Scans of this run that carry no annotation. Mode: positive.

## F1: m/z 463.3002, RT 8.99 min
++++ (50-100%): 461.3641, 463.2939 | +++ (15-50%): 109.1003, 121.1051, 129.0327, 205.1353, 289.2211, 293.1370, 319.1415, 320.1948, 402.3144, 444.3458, 461.2051, 461.3215

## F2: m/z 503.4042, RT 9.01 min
++++ (50-100%): 415.3925, 485.4109, 501.3879, 503.4080 | +++ (15-50%): 179.1099, 251.2099, 291.1577, 327.1767, 432.3563, 457.4031, 485.3807, 486.3905, 501.2795, 501.3484

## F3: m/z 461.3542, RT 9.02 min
++++ (50-100%): 135.1163, 137.0553, 253.1094, 313.1988, 329.2717, 333.2019, 349.2417, 351.1897, 373.3164, 398.2875, 403.2042, 435.3329, 443.3439, 459.3483

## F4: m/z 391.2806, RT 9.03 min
++++ (50-100%): 149.0219, 389.2502 | +++ (15-50%): 125.0998, 150.0229 | ++ (4-15%): 109.0649, 123.0778, 153.0793, 163.0700, 249.1294, 251.1282, 333.2060, 335.1306, 371.1447, 389.1691

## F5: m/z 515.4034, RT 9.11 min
++++ (50-100%): 515.4063 | +++ (15-50%): 123.0399, 131.0023, 430.3763, 447.2613, 513.3833 | ++ (4-15%): 233.1553, 301.1887, 329.2500, 343.2568, 353.2031, 371.2785, 469.3741, 471.4217

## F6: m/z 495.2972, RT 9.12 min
++++ (50-100%): 495.3015 | +++ (15-50%): 96.0878, 121.1015, 137.1299, 146.1031, 151.1524, 155.1053, 165.0893, 166.0574, 211.0553, 267.1203, 344.1245, 477.3469, 493.3027

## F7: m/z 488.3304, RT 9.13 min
++++ (50-100%): 488.3312 | +++ (15-50%): 389.3371, 486.3558 | ++ (4-15%): 133.0826, 144.0759, 249.1107, 281.2578, 349.2014, 360.3216, 366.3788, 375.3263, 376.2043, 485.3754, 486.4040

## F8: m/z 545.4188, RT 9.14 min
++++ (50-100%): 543.4042, 543.4409, 545.4246 | +++ (15-50%): 135.0102, 138.0941, 161.0944, 193.0776, 261.1781, 273.1393, 459.4242, 485.3747, 487.4198, 543.3450, 543.5049

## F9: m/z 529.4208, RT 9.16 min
++++ (50-100%): 529.4212 | +++ (15-50%): 193.0829, 443.3775, 527.3144 | ++ (4-15%): 109.0962, 149.1332, 195.0626, 271.1958, 280.1610, 378.1220, 473.4116, 513.3331, 514.4160, 527.4117

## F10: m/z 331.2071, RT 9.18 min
++++ (50-100%): 331.2113 | +++ (15-50%): 95.0895, 106.0677, 110.9750, 124.9395, 135.0032, 138.0847, 149.0892, 174.0901, 177.1259, 218.1635, 238.9441, 260.0983, 329.1781

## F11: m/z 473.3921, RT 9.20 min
++++ (50-100%): 473.3936 | +++ (15-50%): 125.0550, 133.0834, 138.0797, 139.0380, 153.0486, 257.1498, 261.1871, 289.1418, 349.2414, 361.1887, 418.3140, 471.2988, 471.3800

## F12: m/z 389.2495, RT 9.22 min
++++ (50-100%): 389.2513 | +++ (15-50%): 149.0222 | ++ (4-15%): 129.0530, 180.0757, 191.0716, 193.0825, 221.0570, 262.1728, 287.1631, 304.2573, 320.1625, 321.1961, 334.2131, 387.2331

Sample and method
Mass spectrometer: maXis
Study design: Samples are filtrations and scrapes of organisms colonizing an autonomous reef monitoring structure (ARMS) plate from an Indonesian coral reef.
Setting: coral reef ARMS plate
Material: filtrate of organisms from ARMS plate
Study: Indonesian Coral Reef ARMS
Tags: SILAC, Yeast
